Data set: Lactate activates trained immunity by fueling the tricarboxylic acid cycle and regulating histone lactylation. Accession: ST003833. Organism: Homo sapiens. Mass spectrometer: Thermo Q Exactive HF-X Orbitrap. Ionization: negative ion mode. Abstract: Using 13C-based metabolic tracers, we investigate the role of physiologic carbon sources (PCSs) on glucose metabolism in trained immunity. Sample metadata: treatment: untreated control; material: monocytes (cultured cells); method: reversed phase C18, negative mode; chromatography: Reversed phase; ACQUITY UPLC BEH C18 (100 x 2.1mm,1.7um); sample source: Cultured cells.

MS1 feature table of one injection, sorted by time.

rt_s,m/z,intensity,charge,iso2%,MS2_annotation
600,624.3552,8.1e4,1,-,
600,541.3584,7.7e4,-,-,
600,452.2945,4.2e4,-,-,
602,463.2839,3.2e6,1,4,C23H44O7P-
602,608.3198,3.3e5,1,-,
602,523.3051,8.1e4,-,-,
602,562.3167,6.5e4,-,-,
602,401.2916,3.6e4,-,-,
603,478.2945,3.2e7,1,4,
603,611.5109,8.0e6,1,8,
603,455.2515,2.3e6,-,-,
603,407.2577,2.3e6,-,-,C20H40O6P-
603,625.5264,8.2e5,1,-,
603,409.2458,8.2e5,1,5,
603,559.4755,7.2e5,1,-,
603,546.2820,7.1e5,1,-,
603,513.2995,4.9e5,1,-,
603,568.3275,3.2e5,1,-,
603,594.3433,3.1e5,1,5,C28H53NO10P-
603,639.5058,1.6e5,-,-,
603,490.2941,1.5e5,1,-,
603,640.3648,1.3e5,1,-,
603,631.5370,1.1e5,-,-,
603,572.3375,1.1e5,-,-,
603,544.3050,9.8e4,-,-,
603,493.2943,8.5e4,-,-,
603,556.3065,7.8e4,1,-,
603,606.3429,6.1e4,-,-,
603,457.2564,5.9e4,1,-,
603,578.3119,5.5e4,-,-,
603,421.2807,5.4e4,1,-,
603,574.3165,4.5e4,1,-,
603,390.9076,4.4e4,-,-,
603,598.3379,4.0e4,-,-,
603,552.3097,3.3e4,-,-,
603,437.2408,2.5e4,-,-,
605,566.3483,1.5e7,1,6,LPC 18:1; C26H52NO7P [M+HCOO]-
605,390.2693,3.0e6,1,-,
605,391.2896,2.1e6,-,-,
605,506.3260,6.3e5,1,4,
605,634.3368,4.1e5,1,-,C28H54NNaO11P-
605,636.3701,7.8e4,1,-,
605,393.2863,6.6e4,-,-,
605,393.2685,6.2e4,-,-,
605,644.3598,4.1e4,1,-,
605,404.2483,3.7e4,1,-,
605,584.3584,3.5e4,-,-,
605,407.3178,2.9e4,-,-,
605,532.3057,2.8e4,-,-,
605,493.3562,2.7e4,-,-,
607,599.3214,2.5e7,1,7,LPI 18:0; C27H53O12P [M-H]-
607,528.3105,6.5e5,1,-,
607,616.3648,6.3e5,1,-,LPC 22:4; C30H54NO7P [M+HCOO]-
607,537.3205,2.5e5,-,-,
607,552.3315,1.5e5,-,-,
607,459.2948,9.9e4,1,-,
607,492.3104,6.6e4,-,-,
607,640.3497,4.2e4,-,-,
607,640.3853,3.5e4,-,-,
607,393.2948,2.9e4,-,-,
609,436.2842,1.2e7,1,3,C21H43NO6P-
609,511.3048,8.1e6,1,4,LPG 18:0; C24H49O9P [M-H]-
609,421.2737,1.6e6,-,-,C21H42O6P-
609,524.3001,1.4e6,1,-,LPS 18:0; C24H48NO9P [M-H]-
609,608.3585,8.0e5,1,-,C29H55NO10P-
609,504.2721,4.0e5,-,-,
609,534.3207,3.3e5,1,-,
609,445.2226,2.0e5,-,-,
609,622.3760,1.5e5,1,-,
609,580.3277,1.4e5,-,-,
609,433.2736,1.3e5,-,-,
609,579.2936,9.6e4,-,-,
609,447.2195,7.6e4,1,7,
609,423.2770,4.9e4,-,-,
609,538.3152,4.9e4,-,-,
609,460.2417,3.4e4,-,-,
609,472.2414,3.2e4,-,-,
609,630.3435,2.7e4,-,-,
609,604.3275,2.4e4,-,-,
610,524.3364,2.4e6,1,-,
610,449.3136,2.1e5,1,3,
610,508.3055,2.0e5,1,-,C24H47NO8P-
610,578.3486,1.5e5,1,-,
610,464.3156,1.5e5,1,-,
610,592.3258,1.4e5,-,-,
610,465.2244,1.2e5,-,-,
610,625.3392,6.4e4,1,-,
610,406.2725,5.8e4,-,-,
610,602.3479,5.5e4,1,-,
610,604.3637,4.7e4,1,-,
610,546.3209,4.6e4,-,-,
610,633.4941,4.1e4,1,-,
610,436.2975,3.8e4,-,-,
610,439.2843,2.6e4,-,-,
612,397.2372,9.3e5,1,-,
612,466.2948,9.0e5,1,1,LPE 17:0; C22H46NO7P [M-H]-
612,592.3642,5.4e5,1,-,LPC 20:2; C28H54NO7P [M+HCOO]-
612,504.3107,4.0e5,1,-,LPE 20:2; C25H48NO7P [M-H]-
612,522.3211,2.3e5,-,-,C25H49NO8P-
612,548.3363,7.9e4,1,-,
612,636.3918,6.6e4,-,-,
612,534.2822,3.4e4,-,-,
612,394.3338,2.6e4,-,-,
614,462.2998,1.4e7,1,4,C23H45NO6P-
614,554.3487,8.4e5,1,5,
614,530.2873,5.0e5,1,-,
614,447.2897,3.9e5,-,-,C23H44O6P-
614,598.2758,1.0e5,-,-,
614,628.3656,7.8e4,1,-,
614,441.2249,6.5e4,-,-,
614,494.3260,6.4e4,1,-,
614,622.3376,5.9e4,-,-,
614,550.3158,5.1e4,1,-,
614,638.3707,5.1e4,1,-,
614,446.2260,3.1e4,-,-,
614,532.3415,2.2e4,-,-,
616,587.5097,3.1e6,1,-,
616,637.5266,2.3e6,1,9,
616,469.2667,1.2e6,1,5,
616,491.3602,5.1e5,1,3,
616,423.2617,5.1e5,1,6,
616,645.5347,4.9e5,1,6,
616,392.2932,4.6e5,1,4,
616,550.3523,4.5e5,-,-,C27H53NO8P-
616,456.2548,4.3e5,-,-,
616,405.3054,3.9e5,1,3,
616,492.3103,3.5e5,1,-,
616,526.3523,3.2e5,1,4,C25H53NO8P-
616,451.2850,3.1e5,-,-,
616,601.5252,2.9e5,-,-,
616,459.2383,1.7e5,-,-,
616,483.2823,1.3e5,1,-,
616,453.2728,1.3e5,1,10,
616,457.2482,1.2e5,1,-,
616,630.3815,8.3e4,1,-,
616,620.3608,8.2e4,1,-,
616,588.3328,7.9e4,1,-,
616,437.2772,6.4e4,1,5,
616,618.3441,6.3e4,1,-,
616,477.1985,6.1e4,1,-,
616,572.3380,5.9e4,1,-,
616,576.3328,5.3e4,-,-,
616,625.5268,5.0e4,1,42,
616,483.2279,4.4e4,1,-,
616,642.3809,4.4e4,1,-,
616,594.8832,4.3e4,-,-,
616,569.3402,4.3e4,1,-,
616,419.3210,3.6e4,-,-,
616,634.3761,3.5e4,1,-,
616,554.3282,3.5e4,-,-,
616,646.3760,3.3e4,1,-,
616,582.3435,3.2e4,-,-,
616,407.2662,3.1e4,-,-,
616,530.3256,3.0e4,1,-,
616,529.2334,3.0e4,1,-,
616,485.3497,3.0e4,-,-,
616,481.2345,2.9e4,-,-,
616,648.3916,2.8e4,1,-,
616,401.2920,2.8e4,-,-,
616,467.2879,2.7e4,1,-,
616,606.3804,2.4e4,-,-,
616,395.2760,2.4e4,1,38,
616,463.2842,2.3e4,-,-,
616,474.2996,2.3e4,-,-,
616,523.2382,2.2e4,1,-,
616,391.3591,2.1e4,-,-,
618,480.3103,9.9e6,1,-,
618,642.3654,1.4e5,1,-,C29H57NO12P-
618,419.2580,1.3e5,-,-,
618,613.3394,1.3e5,-,-,
618,580.3642,9.6e4,1,-,
618,574.3536,9.5e4,1,-,
618,586.3536,7.2e4,1,-,
618,518.3260,6.3e4,-,-,
618,461.2351,6.2e4,1,7,
618,549.3013,6.1e4,-,-,
618,540.3109,4.1e4,-,-,
618,404.2851,4.0e4,1,-,
618,536.3265,3.4e4,-,-,
618,473.2535,2.3e4,1,42,
619,568.3642,2.5e6,1,5,
619,612.3556,7.0e5,1,5,
619,636.3530,1.5e5,1,-,
619,508.3417,9.2e4,1,-,
619,588.3691,3.4e4,-,-,
621,465.2997,1.5e6,1,4,C23H46O7P-
621,552.3679,6.8e4,-,-,
621,552.3315,2.3e4,-,-,
622,613.5267,3.8e6,1,8,
622,582.5120,9.5e5,1,7,C35H68NO5-
622,627.5422,4.5e5,1,8,
622,450.3004,3.5e5,1,-,C22H45NO6P-
622,563.5070,3.2e5,1,-,
622,506.3260,2.2e5,1,-,
622,558.3226,1.9e5,-,-,
622,644.3751,1.1e5,1,-,
622,525.3206,9.5e4,-,-,
622,641.5212,8.0e4,1,-,
622,468.1832,7.5e4,-,-,
622,417.2245,7.3e4,-,-,
